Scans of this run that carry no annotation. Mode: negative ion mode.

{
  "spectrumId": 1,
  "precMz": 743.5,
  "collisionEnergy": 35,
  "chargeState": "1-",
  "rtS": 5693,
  "msms": [[255.3, 75], [256.4, 80], [278.4, 106], [280.2, 84], [281.4, 62], [413.4, 74], [414.3, 63], [484.6, 55], [507.3, 255], [508.3, 419], [509.3, 397], [681.0, 999], [725.0, 80], [727.4, 149]]
}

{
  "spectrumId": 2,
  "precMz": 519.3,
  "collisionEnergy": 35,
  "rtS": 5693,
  "msms": [[265.0, 147], [266.3, 47], [417.6, 25], [431.3, 29], [459.3, 34], [463.5, 34], [475.3, 401], [476.4, 119], [477.5, 29], [498.9, 28], [501.4, 999], [502.4, 417], [503.5, 365], [504.5, 219]]
}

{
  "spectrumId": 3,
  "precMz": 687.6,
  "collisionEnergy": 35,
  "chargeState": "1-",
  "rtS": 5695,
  "msms": [[281.4, 20], [308.9, 26], [347.3, 40], [355.1, 23], [368.6, 21], [461.2, 38], [627.3, 27], [641.1, 61], [641.8, 999], [643.6, 25], [667.1, 115], [669.5, 191], [670.7, 55], [671.6, 71]]
}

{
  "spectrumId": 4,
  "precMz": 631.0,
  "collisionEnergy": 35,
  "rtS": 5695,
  "msms": [[280.9, 454], [283.8, 186], [331.2, 374], [381.3, 189], [431.1, 160], [553.4, 191], [569.1, 163], [573.2, 180], [584.3, 337], [585.7, 239], [587.4, 376], [599.4, 170], [612.6, 606], [613.4, 999]]
}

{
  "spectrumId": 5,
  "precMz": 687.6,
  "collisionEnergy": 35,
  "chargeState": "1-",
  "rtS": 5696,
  "msms": [[256.5, 23], [292.9, 67], [537.0, 47], [550.3, 34], [581.1, 27], [642.5, 999], [643.2, 36], [645.4, 44], [668.2, 35], [669.1, 30], [670.2, 75], [671.1, 27], [672.8, 29], [678.0, 86]]
}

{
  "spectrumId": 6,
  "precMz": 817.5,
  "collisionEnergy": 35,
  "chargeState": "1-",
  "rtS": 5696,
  "msms": [[486.3, 82], [537.3, 498], [538.4, 999], [561.4, 370], [562.4, 235], [563.6, 134], [688.6, 56], [731.9, 59], [771.8, 67], [772.4, 77], [774.4, 61], [782.7, 86], [799.8, 159], [800.5, 56]]
}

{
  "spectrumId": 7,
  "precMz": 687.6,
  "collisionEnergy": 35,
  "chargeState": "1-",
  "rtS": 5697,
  "msms": [[549.2, 25], [557.4, 22], [563.5, 36], [627.7, 21], [641.6, 999], [642.2, 65], [651.2, 35], [668.4, 30], [669.4, 56], [671.0, 37]]
}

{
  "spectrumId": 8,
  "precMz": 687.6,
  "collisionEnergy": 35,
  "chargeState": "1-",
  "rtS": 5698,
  "msms": [[272.9, 23], [282.4, 25], [368.4, 21], [384.3, 50], [431.2, 26], [517.1, 41], [581.1, 23], [642.0, 120], [642.8, 999], [644.6, 40], [667.9, 47], [670.4, 104], [671.7, 32], [672.7, 45]]
}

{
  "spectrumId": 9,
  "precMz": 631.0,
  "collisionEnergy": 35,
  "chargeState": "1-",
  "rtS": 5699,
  "msms": [[281.1, 999], [355.3, 361], [381.0, 481], [431.1, 428], [481.1, 425], [558.9, 456], [567.0, 500], [584.0, 415], [586.5, 418], [587.3, 338], [594.4, 340], [602.7, 465], [611.0, 407], [612.2, 595]]
}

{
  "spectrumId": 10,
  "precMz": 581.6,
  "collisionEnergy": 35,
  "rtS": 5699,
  "msms": [[281.2, 113], [331.1, 135], [381.0, 186], [431.0, 106], [435.6, 72], [465.5, 96], [519.3, 77], [520.8, 104], [535.4, 198], [537.6, 174], [545.5, 175], [561.1, 94], [563.5, 999], [564.5, 92]]
}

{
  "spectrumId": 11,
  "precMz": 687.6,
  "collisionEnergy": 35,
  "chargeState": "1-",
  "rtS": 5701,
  "msms": [[449.5, 21], [521.0, 23], [619.1, 25], [626.5, 26], [641.1, 142], [641.8, 999], [666.9, 45], [669.5, 98], [670.5, 30]]
}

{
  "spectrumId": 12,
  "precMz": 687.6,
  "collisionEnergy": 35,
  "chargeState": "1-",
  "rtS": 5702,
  "msms": [[442.3, 28], [487.2, 23], [519.3, 43], [537.2, 47], [563.4, 29], [573.4, 43], [576.4, 21], [605.0, 67], [627.5, 23], [631.9, 30], [641.6, 85], [642.6, 999], [644.6, 59], [670.2, 25]]
}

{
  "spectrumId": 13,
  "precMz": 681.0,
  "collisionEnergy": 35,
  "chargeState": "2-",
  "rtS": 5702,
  "msms": [[279.4, 224], [330.8, 104], [381.0, 101], [418.8, 220], [481.3, 105], [545.2, 178], [591.5, 87], [612.4, 168], [622.7, 145], [644.3, 121], [656.5, 92], [661.1, 87], [662.5, 999], [663.5, 280]]
}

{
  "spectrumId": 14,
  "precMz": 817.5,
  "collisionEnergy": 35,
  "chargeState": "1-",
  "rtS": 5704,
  "msms": [[279.3, 21], [537.4, 999], [538.4, 62], [561.3, 410], [562.3, 50], [732.8, 21], [773.5, 35], [781.6, 32], [799.2, 40]]
}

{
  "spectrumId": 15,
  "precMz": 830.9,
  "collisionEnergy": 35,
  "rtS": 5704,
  "msms": [[255.3, 886], [391.2, 786], [553.2, 416], [577.6, 409], [598.5, 536], [750.7, 525], [757.3, 823], [770.6, 689], [784.4, 695], [786.3, 999], [789.8, 455], [792.3, 370], [811.1, 346], [812.3, 810]]
}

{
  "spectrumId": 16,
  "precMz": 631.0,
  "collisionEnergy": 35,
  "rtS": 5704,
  "msms": [[233.0, 181], [281.1, 457], [331.0, 322], [381.2, 389], [402.2, 202], [481.0, 259], [525.9, 161], [542.4, 142], [584.2, 319], [587.3, 270], [595.6, 299], [611.0, 355], [612.1, 418], [613.1, 999]]
}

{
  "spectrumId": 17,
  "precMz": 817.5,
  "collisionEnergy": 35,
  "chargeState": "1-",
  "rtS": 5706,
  "msms": [[298.9, 31], [398.2, 23], [537.4, 999], [538.4, 63], [561.3, 520], [562.3, 35], [579.2, 48], [630.4, 24], [743.6, 34], [757.5, 82], [771.2, 32], [772.8, 45], [799.3, 47], [800.0, 26]]
}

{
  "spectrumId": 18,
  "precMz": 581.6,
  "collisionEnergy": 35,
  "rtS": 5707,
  "msms": [[281.1, 102], [331.1, 112], [465.5, 104], [475.5, 87], [479.4, 104], [519.5, 172], [521.4, 178], [523.4, 115], [535.1, 126], [537.5, 223], [545.2, 124], [549.4, 85], [563.5, 999], [564.5, 94]]
}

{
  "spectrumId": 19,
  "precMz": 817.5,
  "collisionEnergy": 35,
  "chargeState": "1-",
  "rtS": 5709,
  "msms": [[537.3, 999], [538.3, 127], [559.4, 36], [561.4, 410], [562.3, 40], [756.2, 20], [799.4, 38], [800.4, 29]]
}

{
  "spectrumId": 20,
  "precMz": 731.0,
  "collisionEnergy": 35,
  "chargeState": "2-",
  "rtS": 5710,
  "msms": [[281.0, 515], [293.2, 788], [325.2, 815], [331.0, 368], [381.1, 359], [601.4, 277], [684.9, 314], [686.8, 293], [687.5, 340], [711.1, 295], [712.6, 999], [713.6, 689], [715.7, 316], [731.1, 385]]
}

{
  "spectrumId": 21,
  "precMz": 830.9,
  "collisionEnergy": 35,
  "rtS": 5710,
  "msms": [[241.0, 233], [255.4, 459], [318.9, 367], [431.1, 280], [459.1, 276], [553.4, 592], [571.4, 322], [577.2, 459], [604.7, 328], [687.6, 281], [770.7, 663], [787.9, 413], [812.4, 508], [813.4, 999]]
}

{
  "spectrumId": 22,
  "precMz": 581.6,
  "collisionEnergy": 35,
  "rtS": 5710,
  "msms": [[269.0, 96], [281.1, 105], [330.9, 82], [381.0, 155], [413.5, 112], [513.2, 95], [519.7, 174], [521.5, 277], [523.4, 82], [535.2, 124], [537.4, 324], [539.3, 77], [545.5, 82], [563.4, 999]]
}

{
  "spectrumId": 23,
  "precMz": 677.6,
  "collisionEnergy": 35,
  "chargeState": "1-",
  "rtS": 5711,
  "msms": [[591.4, 193], [592.9, 512], [609.5, 292], [613.2, 206], [615.7, 189], [619.6, 127], [631.5, 156], [633.4, 660], [641.6, 239], [650.0, 159], [658.3, 211], [659.5, 999], [660.5, 253], [669.3, 266]]
}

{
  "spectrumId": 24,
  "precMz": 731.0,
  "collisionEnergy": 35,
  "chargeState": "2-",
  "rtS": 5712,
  "msms": [[255.4, 126], [281.0, 165], [325.2, 999], [331.1, 235], [381.0, 248], [399.3, 154], [431.0, 111], [478.5, 124], [480.9, 133], [669.7, 127], [694.7, 106], [712.2, 392], [713.4, 603], [731.0, 208]]
}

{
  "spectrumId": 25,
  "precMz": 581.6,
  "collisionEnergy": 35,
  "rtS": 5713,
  "msms": [[281.0, 156], [331.0, 167], [381.2, 141], [458.6, 126], [513.2, 188], [519.4, 128], [521.1, 287], [523.4, 141], [535.3, 232], [537.3, 97], [545.4, 119], [547.6, 153], [562.0, 96], [563.4, 999]]
}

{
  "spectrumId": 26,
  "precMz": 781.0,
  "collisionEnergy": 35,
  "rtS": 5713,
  "msms": [[287.1, 79], [485.5, 70], [530.5, 75], [562.3, 74], [631.2, 87], [636.3, 108], [721.2, 75], [735.2, 93], [736.3, 95], [737.1, 95], [741.2, 100], [760.6, 86], [762.4, 999], [763.4, 218]]
}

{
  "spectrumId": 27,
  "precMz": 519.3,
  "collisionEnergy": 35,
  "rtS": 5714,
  "msms": [[263.3, 24], [265.1, 116], [266.2, 35], [431.4, 37], [459.5, 35], [463.3, 23], [465.3, 32], [475.3, 462], [476.4, 231], [499.2, 36], [501.4, 999], [502.5, 446], [503.4, 339], [504.4, 235]]
}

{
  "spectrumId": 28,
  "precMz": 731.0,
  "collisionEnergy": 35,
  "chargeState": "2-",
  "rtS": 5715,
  "msms": [[255.1, 317], [281.0, 382], [293.3, 422], [325.3, 999], [331.1, 211], [431.1, 146], [530.9, 232], [637.3, 182], [671.5, 235], [712.6, 329], [713.5, 268], [714.6, 154], [715.6, 200], [732.5, 165]]
}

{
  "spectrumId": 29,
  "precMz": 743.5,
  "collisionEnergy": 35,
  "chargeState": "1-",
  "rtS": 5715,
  "msms": [[255.3, 54], [256.2, 46], [279.5, 45], [413.5, 81], [414.3, 54], [415.3, 55], [506.9, 145], [508.2, 402], [509.4, 404], [659.9, 45], [681.0, 999], [701.3, 61], [725.0, 71], [727.5, 234]]
}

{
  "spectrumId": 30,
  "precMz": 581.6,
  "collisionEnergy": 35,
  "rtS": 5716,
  "msms": [[281.1, 174], [381.2, 183], [505.3, 81], [512.8, 138], [521.5, 217], [523.4, 84], [535.3, 203], [537.3, 221], [538.4, 98], [545.2, 167], [549.4, 105], [561.2, 114], [563.5, 999], [564.5, 347]]
}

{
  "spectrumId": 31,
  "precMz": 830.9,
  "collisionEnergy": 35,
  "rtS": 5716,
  "msms": [[277.2, 350], [281.0, 407], [333.0, 294], [369.1, 345], [434.3, 490], [571.4, 432], [577.4, 999], [631.0, 301], [740.0, 332], [758.6, 373], [770.4, 831], [771.0, 518], [787.7, 366], [830.7, 585]]
}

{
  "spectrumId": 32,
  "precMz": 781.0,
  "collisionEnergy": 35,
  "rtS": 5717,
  "msms": [[331.2, 88], [381.2, 157], [419.2, 95], [466.5, 75], [573.0, 73], [580.6, 84], [734.6, 77], [736.5, 112], [737.4, 180], [742.9, 78], [744.4, 100], [762.5, 999], [763.4, 250], [772.8, 81]]
}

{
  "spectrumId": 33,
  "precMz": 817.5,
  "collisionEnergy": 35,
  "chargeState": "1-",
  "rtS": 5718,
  "msms": [[537.6, 999], [538.4, 887], [539.4, 61], [561.3, 230], [562.4, 235], [662.4, 73], [760.6, 59], [763.1, 64], [771.6, 112], [772.4, 105], [773.9, 49], [787.8, 54], [800.2, 211], [803.2, 66]]
}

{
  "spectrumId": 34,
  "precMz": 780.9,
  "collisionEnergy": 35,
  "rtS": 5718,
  "msms": [[281.1, 135], [331.0, 90], [418.3, 41], [493.2, 189], [495.4, 57], [537.6, 41], [581.3, 96], [593.1, 60], [625.1, 51], [718.2, 187], [742.2, 60], [745.0, 113], [762.6, 999], [763.7, 43]]
}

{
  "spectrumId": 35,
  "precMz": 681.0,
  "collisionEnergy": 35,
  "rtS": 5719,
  "msms": [[281.0, 102], [380.8, 145], [426.8, 111], [431.2, 133], [450.2, 111], [481.0, 262], [567.6, 157], [620.8, 166], [622.7, 148], [637.6, 117], [644.2, 108], [652.6, 108], [662.5, 999], [663.4, 364]]
}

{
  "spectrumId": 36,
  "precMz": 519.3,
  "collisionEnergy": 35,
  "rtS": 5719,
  "msms": [[265.1, 119], [415.4, 21], [419.0, 26], [463.4, 25], [465.3, 36], [473.5, 34], [475.3, 369], [476.3, 102], [491.4, 29], [499.3, 31], [501.3, 999], [502.4, 314], [503.4, 318], [504.4, 88]]
}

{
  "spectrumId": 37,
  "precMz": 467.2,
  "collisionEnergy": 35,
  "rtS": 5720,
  "msms": [[405.4, 44], [423.4, 43], [431.2, 20], [449.3, 999], [450.3, 189], [451.3, 26]]
}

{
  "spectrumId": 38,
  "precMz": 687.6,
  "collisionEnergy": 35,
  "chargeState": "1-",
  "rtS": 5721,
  "msms": [[521.7, 22], [551.5, 22], [625.4, 23], [641.2, 64], [641.8, 999], [651.4, 33], [669.5, 41], [671.7, 26]]
}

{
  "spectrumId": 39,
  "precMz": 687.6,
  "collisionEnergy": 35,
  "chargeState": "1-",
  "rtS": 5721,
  "msms": [[520.2, 32], [545.0, 30], [558.2, 40], [603.2, 26], [620.4, 42], [623.3, 28], [624.2, 46], [641.8, 201], [642.7, 999], [644.5, 49], [668.8, 75], [669.9, 55], [672.3, 50], [673.0, 47]]
}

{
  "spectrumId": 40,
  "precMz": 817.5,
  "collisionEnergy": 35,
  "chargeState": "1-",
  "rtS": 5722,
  "msms": [[537.4, 999], [538.4, 407], [539.4, 239], [555.6, 48], [561.4, 208], [562.5, 455], [563.2, 58], [674.1, 68], [729.8, 73], [750.3, 49], [758.7, 195], [772.4, 169], [774.1, 132], [799.8, 237]]
}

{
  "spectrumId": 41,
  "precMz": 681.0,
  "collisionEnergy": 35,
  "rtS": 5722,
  "msms": [[255.0, 256], [280.3, 317], [281.1, 905], [405.4, 425], [419.1, 426], [445.2, 318], [481.0, 498], [634.6, 963], [637.1, 316], [641.1, 291], [644.6, 432], [662.3, 881], [663.0, 340], [663.6, 999]]
}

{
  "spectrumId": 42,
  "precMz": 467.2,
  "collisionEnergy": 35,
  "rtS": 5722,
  "msms": [[405.4, 28], [407.3, 20], [423.5, 54], [449.3, 999], [450.4, 255], [451.4, 34]]
}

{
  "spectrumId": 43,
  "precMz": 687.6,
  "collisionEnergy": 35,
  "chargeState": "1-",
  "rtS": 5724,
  "msms": [[269.1, 25], [321.3, 32], [369.6, 28], [461.8, 26], [521.9, 21], [619.1, 30], [641.6, 999], [643.4, 34], [651.4, 25], [666.9, 28], [669.5, 52]]
}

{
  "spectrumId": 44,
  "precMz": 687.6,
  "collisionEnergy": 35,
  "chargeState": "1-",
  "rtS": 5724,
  "msms": [[355.8, 31], [404.6, 40], [537.1, 23], [566.5, 24], [605.1, 40], [620.0, 29], [630.4, 22], [633.9, 22], [641.9, 92], [642.7, 999], [644.2, 64], [669.0, 38], [670.1, 107], [671.9, 84]]
}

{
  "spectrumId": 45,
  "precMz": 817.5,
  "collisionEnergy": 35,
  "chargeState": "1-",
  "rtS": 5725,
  "msms": [[255.4, 58], [537.3, 927], [538.3, 999], [539.4, 142], [561.4, 579], [562.3, 260], [563.4, 187], [754.2, 60], [755.9, 89], [772.1, 75], [773.6, 59], [774.4, 117], [800.1, 174], [809.1, 94]]
}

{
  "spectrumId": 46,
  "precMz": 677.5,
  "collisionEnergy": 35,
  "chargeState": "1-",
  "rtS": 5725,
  "msms": [[335.4, 129], [429.1, 139], [587.6, 137], [589.4, 153], [593.1, 233], [609.3, 269], [615.8, 181], [631.5, 182], [633.5, 531], [641.6, 303], [647.6, 165], [657.1, 287], [658.9, 565], [659.6, 999]]
}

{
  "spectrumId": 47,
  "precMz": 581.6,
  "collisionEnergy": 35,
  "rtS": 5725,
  "msms": [[281.0, 170], [331.1, 203], [381.2, 150], [507.4, 209], [523.3, 147], [535.2, 230], [536.9, 172], [537.6, 410], [538.4, 225], [547.6, 145], [563.0, 523], [563.6, 999], [564.5, 164], [581.3, 277]]
}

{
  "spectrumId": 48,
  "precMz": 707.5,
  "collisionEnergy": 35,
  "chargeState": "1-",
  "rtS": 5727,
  "msms": [[277.2, 723], [279.2, 999], [445.2, 139], [447.4, 63], [561.3, 38], [633.6, 38], [639.0, 57], [647.2, 80], [660.8, 52], [661.6, 47], [671.3, 71], [687.3, 112], [688.5, 134], [689.7, 284]]
}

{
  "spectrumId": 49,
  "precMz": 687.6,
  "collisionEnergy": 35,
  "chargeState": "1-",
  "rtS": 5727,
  "msms": [[425.3, 24], [543.6, 21], [625.6, 24], [641.6, 999], [643.7, 36], [666.9, 21], [669.3, 84], [671.4, 44]]
}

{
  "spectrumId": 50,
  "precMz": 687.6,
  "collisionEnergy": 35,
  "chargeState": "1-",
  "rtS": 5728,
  "msms": [[269.3, 44], [438.4, 37], [627.9, 46], [628.9, 57], [642.1, 302], [642.8, 999], [644.3, 56], [666.9, 48], [667.9, 65], [669.1, 222], [670.3, 167], [671.0, 70], [672.2, 46], [678.8, 45]]
}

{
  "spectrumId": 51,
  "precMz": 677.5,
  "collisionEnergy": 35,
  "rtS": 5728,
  "msms": [[406.1, 154], [425.5, 102], [551.6, 117], [577.4, 135], [587.2, 160], [601.4, 99], [613.2, 119], [619.8, 145], [623.2, 128], [631.6, 253], [632.9, 284], [633.8, 502], [641.4, 180], [659.4, 999]]
}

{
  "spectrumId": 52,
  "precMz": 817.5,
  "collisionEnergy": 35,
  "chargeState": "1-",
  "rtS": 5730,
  "msms": [[537.4, 999], [538.4, 83], [555.5, 22], [561.3, 415], [579.3, 56], [715.6, 27], [772.8, 23], [799.8, 27]]
}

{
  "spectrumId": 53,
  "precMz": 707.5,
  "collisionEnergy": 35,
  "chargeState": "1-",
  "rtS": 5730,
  "msms": [[277.3, 642], [279.3, 999], [445.2, 191], [447.3, 117], [507.8, 32], [645.6, 85], [653.3, 77], [661.2, 67], [662.7, 63], [663.7, 86], [670.9, 33], [671.6, 53], [689.0, 56], [689.7, 364]]
}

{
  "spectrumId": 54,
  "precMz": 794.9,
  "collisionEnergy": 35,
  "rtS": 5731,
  "msms": [[464.3, 41], [644.9, 24], [730.9, 999], [748.6, 252], [750.9, 37], [776.9, 56]]
}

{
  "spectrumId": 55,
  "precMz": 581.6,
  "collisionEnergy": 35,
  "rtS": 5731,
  "msms": [[281.1, 159], [381.2, 120], [493.6, 110], [507.5, 82], [519.3, 444], [521.4, 135], [523.5, 85], [534.9, 205], [537.5, 296], [538.6, 106], [553.5, 87], [562.3, 87], [563.5, 999], [581.6, 83]]
}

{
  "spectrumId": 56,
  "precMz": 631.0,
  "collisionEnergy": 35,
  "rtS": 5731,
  "msms": [[331.2, 264], [456.8, 296], [480.7, 255], [562.0, 266], [563.8, 276], [571.8, 665], [585.3, 447], [586.9, 868], [587.6, 560], [603.2, 387], [608.9, 999], [611.2, 534], [612.2, 979], [613.5, 603]]
}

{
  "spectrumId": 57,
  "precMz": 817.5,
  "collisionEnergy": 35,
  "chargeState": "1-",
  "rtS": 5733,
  "msms": [[537.3, 999], [538.2, 75], [555.3, 24], [561.3, 756], [562.2, 86], [563.0, 45], [581.2, 25], [733.1, 42], [743.6, 22], [770.9, 60], [781.4, 32], [787.0, 43], [798.8, 47], [799.9, 52]]
}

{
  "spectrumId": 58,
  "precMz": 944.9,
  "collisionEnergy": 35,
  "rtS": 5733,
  "msms": [[552.4, 27], [753.5, 35], [830.7, 40], [860.1, 26], [876.5, 40], [880.4, 86], [881.1, 999], [900.9, 75], [908.5, 23], [912.6, 24], [917.2, 35], [917.9, 24], [924.9, 275], [926.4, 83]]
}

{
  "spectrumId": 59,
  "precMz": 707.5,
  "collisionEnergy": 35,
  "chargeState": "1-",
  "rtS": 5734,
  "msms": [[277.3, 646], [278.6, 709], [279.3, 999], [280.2, 522], [445.4, 174], [446.4, 243], [448.4, 286], [480.4, 119], [533.6, 116], [654.3, 138], [664.2, 184], [672.6, 138], [689.7, 632], [690.6, 382]]
}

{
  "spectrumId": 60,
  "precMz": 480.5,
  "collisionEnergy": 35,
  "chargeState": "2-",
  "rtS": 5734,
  "msms": [[281.2, 150], [331.2, 165], [337.4, 157], [419.3, 266], [433.7, 231], [435.1, 406], [436.3, 999], [437.4, 307], [450.5, 191], [459.9, 146], [462.3, 845], [463.4, 743], [464.3, 361], [875.1, 148]]
}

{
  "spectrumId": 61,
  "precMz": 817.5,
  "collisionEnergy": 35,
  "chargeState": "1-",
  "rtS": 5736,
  "msms": [[279.4, 47], [537.3, 999], [538.4, 175], [555.5, 53], [561.3, 639], [562.4, 115], [565.7, 29], [770.9, 30], [773.5, 30], [781.4, 29], [797.0, 29], [797.9, 30], [799.1, 98], [800.0, 52]]
}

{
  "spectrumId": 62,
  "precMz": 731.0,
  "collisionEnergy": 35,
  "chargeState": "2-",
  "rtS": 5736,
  "msms": [[255.5, 202], [281.1, 649], [293.2, 396], [325.3, 999], [331.0, 214], [423.3, 216], [431.1, 273], [560.5, 136], [581.0, 161], [640.6, 148], [662.5, 147], [684.3, 324], [713.5, 275], [715.6, 248]]
}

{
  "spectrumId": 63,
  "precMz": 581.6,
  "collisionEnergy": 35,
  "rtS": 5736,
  "msms": [[281.1, 120], [381.1, 155], [465.5, 123], [493.7, 252], [501.4, 124], [513.2, 145], [519.6, 145], [521.6, 119], [523.4, 196], [535.3, 208], [537.5, 125], [560.9, 113], [563.5, 999], [564.6, 140]]
}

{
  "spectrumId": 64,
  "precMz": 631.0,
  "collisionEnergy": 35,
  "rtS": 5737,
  "msms": [[281.0, 610], [331.2, 305], [334.1, 291], [381.2, 516], [428.7, 289], [431.2, 331], [510.3, 267], [534.5, 428], [562.9, 417], [571.6, 350], [584.2, 474], [594.3, 366], [612.5, 999], [613.3, 496]]
}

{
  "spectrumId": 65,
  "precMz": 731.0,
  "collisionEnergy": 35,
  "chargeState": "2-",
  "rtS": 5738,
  "msms": [[280.9, 609], [293.2, 345], [325.3, 999], [331.1, 361], [368.8, 181], [380.7, 382], [431.1, 244], [530.9, 441], [684.3, 306], [687.7, 297], [700.4, 215], [712.6, 260], [713.5, 405], [715.6, 432]]
}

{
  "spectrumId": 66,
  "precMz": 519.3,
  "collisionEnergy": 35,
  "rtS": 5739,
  "msms": [[265.0, 164], [450.9, 30], [459.5, 28], [463.3, 48], [465.5, 47], [475.4, 371], [476.4, 142], [477.4, 30], [479.1, 21], [498.8, 23], [501.3, 999], [502.5, 407], [503.4, 246], [504.3, 103]]
}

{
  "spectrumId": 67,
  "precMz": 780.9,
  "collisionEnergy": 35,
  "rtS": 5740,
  "msms": [[281.2, 118], [331.0, 112], [387.3, 82], [430.4, 96], [492.3, 78], [547.8, 182], [581.0, 77], [583.0, 72], [714.3, 89], [718.9, 109], [761.1, 137], [762.7, 999], [763.6, 100], [780.8, 93]]
}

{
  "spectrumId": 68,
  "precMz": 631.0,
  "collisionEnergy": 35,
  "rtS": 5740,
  "msms": [[280.7, 139], [331.1, 197], [375.4, 226], [430.9, 165], [526.5, 191], [556.1, 154], [557.3, 307], [567.1, 362], [571.5, 364], [584.5, 244], [586.3, 186], [603.9, 150], [610.8, 280], [613.0, 999]]
}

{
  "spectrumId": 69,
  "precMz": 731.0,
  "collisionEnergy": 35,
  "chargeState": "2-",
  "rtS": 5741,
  "msms": [[219.0, 210], [255.3, 254], [281.0, 491], [293.4, 385], [325.3, 999], [405.6, 213], [431.1, 249], [468.7, 205], [481.0, 202], [670.8, 236], [712.4, 473], [713.4, 248], [715.6, 309], [730.9, 325]]
}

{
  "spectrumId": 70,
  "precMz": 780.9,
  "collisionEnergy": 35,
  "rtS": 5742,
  "msms": [[268.9, 73], [281.0, 61], [331.3, 91], [375.0, 60], [431.1, 94], [630.9, 60], [649.2, 60], [699.4, 64], [704.5, 60], [734.5, 54], [736.3, 204], [737.4, 63], [753.3, 97], [762.5, 999]]
}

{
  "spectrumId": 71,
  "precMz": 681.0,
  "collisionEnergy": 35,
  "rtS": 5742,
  "msms": [[275.5, 168], [279.3, 203], [331.2, 298], [387.7, 248], [430.4, 166], [612.7, 279], [620.3, 289], [622.4, 235], [624.3, 197], [637.0, 597], [649.2, 280], [661.0, 178], [662.2, 581], [663.1, 999]]
}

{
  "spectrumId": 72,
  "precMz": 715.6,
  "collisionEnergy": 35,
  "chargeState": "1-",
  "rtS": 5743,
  "msms": [[461.4, 390], [669.1, 61], [697.1, 35], [697.8, 57], [699.6, 999]]
}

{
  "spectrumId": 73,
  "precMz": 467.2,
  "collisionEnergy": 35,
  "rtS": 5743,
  "msms": [[405.4, 59], [421.5, 21], [422.9, 20], [423.6, 27], [431.2, 26], [449.3, 999], [450.4, 241], [451.4, 24]]
}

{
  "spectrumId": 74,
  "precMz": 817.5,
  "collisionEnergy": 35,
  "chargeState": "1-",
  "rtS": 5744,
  "msms": [[227.0, 53], [280.9, 77], [463.2, 56], [537.2, 641], [538.3, 999], [539.5, 119], [561.4, 332], [562.5, 434], [563.3, 125], [756.1, 53], [772.0, 136], [772.9, 95], [774.6, 84], [782.6, 115]]
}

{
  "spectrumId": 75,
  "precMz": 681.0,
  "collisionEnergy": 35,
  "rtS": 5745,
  "msms": [[251.4, 125], [281.1, 218], [380.9, 341], [495.7, 172], [533.4, 210], [563.6, 160], [617.8, 199], [624.0, 127], [634.5, 386], [637.6, 130], [646.3, 119], [661.2, 159], [662.6, 999], [663.5, 720]]
}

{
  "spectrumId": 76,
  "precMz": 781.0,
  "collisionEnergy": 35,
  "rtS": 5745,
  "msms": [[281.0, 97], [469.2, 70], [480.9, 101], [631.1, 91], [680.9, 109], [707.2, 115], [712.7, 62], [715.6, 60], [720.9, 58], [736.4, 86], [737.5, 88], [760.9, 85], [762.6, 999], [763.6, 118]]
}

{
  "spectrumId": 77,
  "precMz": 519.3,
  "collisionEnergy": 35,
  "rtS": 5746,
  "msms": [[263.1, 24], [265.0, 186], [266.1, 30], [439.4, 21], [463.5, 79], [475.3, 360], [476.4, 139], [478.7, 26], [501.3, 999], [502.4, 460], [503.4, 380], [504.4, 177]]
}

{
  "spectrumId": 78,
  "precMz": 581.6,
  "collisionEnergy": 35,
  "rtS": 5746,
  "msms": [[281.1, 136], [465.3, 94], [493.3, 152], [507.4, 128], [519.6, 223], [521.5, 157], [523.3, 93], [535.4, 214], [537.4, 232], [538.4, 152], [545.5, 202], [563.4, 999], [564.5, 117], [565.7, 100]]
}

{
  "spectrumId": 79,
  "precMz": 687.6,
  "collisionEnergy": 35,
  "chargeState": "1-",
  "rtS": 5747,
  "msms": [[641.6, 999], [642.2, 20], [643.4, 30], [669.4, 127], [672.6, 20]]
}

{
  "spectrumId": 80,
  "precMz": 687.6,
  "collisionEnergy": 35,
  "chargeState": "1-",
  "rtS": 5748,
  "msms": [[281.5, 46], [435.0, 31], [461.2, 46], [537.3, 30], [615.4, 32], [627.4, 32], [641.9, 227], [642.8, 999], [644.2, 147], [668.6, 31], [669.5, 61], [670.5, 54], [672.5, 69], [673.2, 46]]
}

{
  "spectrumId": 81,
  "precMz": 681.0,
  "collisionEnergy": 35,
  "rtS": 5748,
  "msms": [[255.4, 156], [275.3, 173], [279.4, 144], [281.0, 256], [368.6, 214], [431.0, 194], [481.2, 128], [521.5, 155], [623.5, 164], [636.4, 429], [637.4, 229], [660.9, 317], [662.4, 999], [663.4, 624]]
}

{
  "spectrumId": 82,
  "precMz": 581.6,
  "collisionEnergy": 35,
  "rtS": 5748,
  "msms": [[281.0, 94], [333.3, 102], [381.1, 240], [481.4, 91], [493.1, 82], [501.3, 80], [519.4, 211], [521.6, 104], [535.4, 116], [537.4, 372], [539.7, 102], [553.2, 80], [563.6, 999], [564.7, 87]]
}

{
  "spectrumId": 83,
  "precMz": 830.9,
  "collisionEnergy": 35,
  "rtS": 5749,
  "msms": [[269.1, 408], [281.0, 456], [391.4, 324], [438.5, 399], [498.3, 400], [553.3, 759], [577.4, 512], [769.9, 999], [770.6, 708], [776.7, 959], [794.6, 543], [809.0, 679], [812.2, 628], [813.7, 374]]
}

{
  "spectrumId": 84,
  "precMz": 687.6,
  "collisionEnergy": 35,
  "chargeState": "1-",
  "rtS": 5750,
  "msms": [[641.7, 999], [669.4, 47], [670.7, 25], [671.4, 51]]
}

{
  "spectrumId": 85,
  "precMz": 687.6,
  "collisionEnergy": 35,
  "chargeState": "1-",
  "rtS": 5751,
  "msms": [[293.4, 24], [457.1, 23], [619.8, 48], [642.0, 199], [642.8, 999], [644.5, 29], [670.0, 90], [671.0, 33], [672.2, 47]]
}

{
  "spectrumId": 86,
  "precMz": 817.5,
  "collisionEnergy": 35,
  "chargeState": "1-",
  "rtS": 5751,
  "msms": [[518.8, 55], [537.4, 999], [538.3, 970], [539.6, 113], [561.4, 828], [562.4, 521], [677.1, 55], [753.8, 62], [754.9, 90], [772.1, 181], [774.9, 92], [778.7, 129], [799.0, 225], [800.2, 77]]
}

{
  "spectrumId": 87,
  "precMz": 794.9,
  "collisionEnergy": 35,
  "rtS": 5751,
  "msms": [[538.2, 31], [650.8, 22], [731.0, 999], [740.4, 29], [748.0, 53], [748.6, 234], [749.4, 22], [750.9, 50], [775.0, 80], [776.5, 80], [777.7, 26]]
}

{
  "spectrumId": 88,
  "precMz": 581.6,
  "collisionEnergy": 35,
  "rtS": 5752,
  "msms": [[331.2, 172], [381.1, 187], [467.3, 138], [513.2, 463], [519.5, 367], [521.6, 141], [523.5, 214], [535.1, 160], [537.1, 173], [537.8, 198], [545.2, 140], [547.6, 199], [562.9, 291], [563.5, 999]]
}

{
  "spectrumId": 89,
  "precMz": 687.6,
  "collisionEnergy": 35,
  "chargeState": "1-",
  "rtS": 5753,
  "msms": [[311.3, 21], [440.9, 24], [516.6, 29], [618.9, 29], [641.0, 54], [641.7, 999], [669.1, 60], [671.7, 58]]
}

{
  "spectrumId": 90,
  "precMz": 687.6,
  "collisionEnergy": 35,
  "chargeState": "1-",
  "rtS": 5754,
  "msms": [[505.4, 25], [514.1, 34], [516.9, 25], [536.9, 30], [627.6, 58], [641.3, 33], [642.6, 999], [644.5, 40], [668.8, 45], [670.3, 160], [673.0, 23]]
}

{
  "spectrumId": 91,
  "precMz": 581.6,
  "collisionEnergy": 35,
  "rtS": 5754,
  "msms": [[319.2, 106], [331.1, 201], [381.0, 211], [447.3, 113], [465.4, 156], [519.5, 397], [521.3, 228], [535.5, 462], [537.5, 348], [547.5, 126], [561.3, 111], [563.0, 260], [563.6, 999], [564.4, 177]]
}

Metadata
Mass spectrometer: LTQ-FT (Thermo Fisher Scientific)
Sample: blank injection
Project: LC-MS analysis of parsley
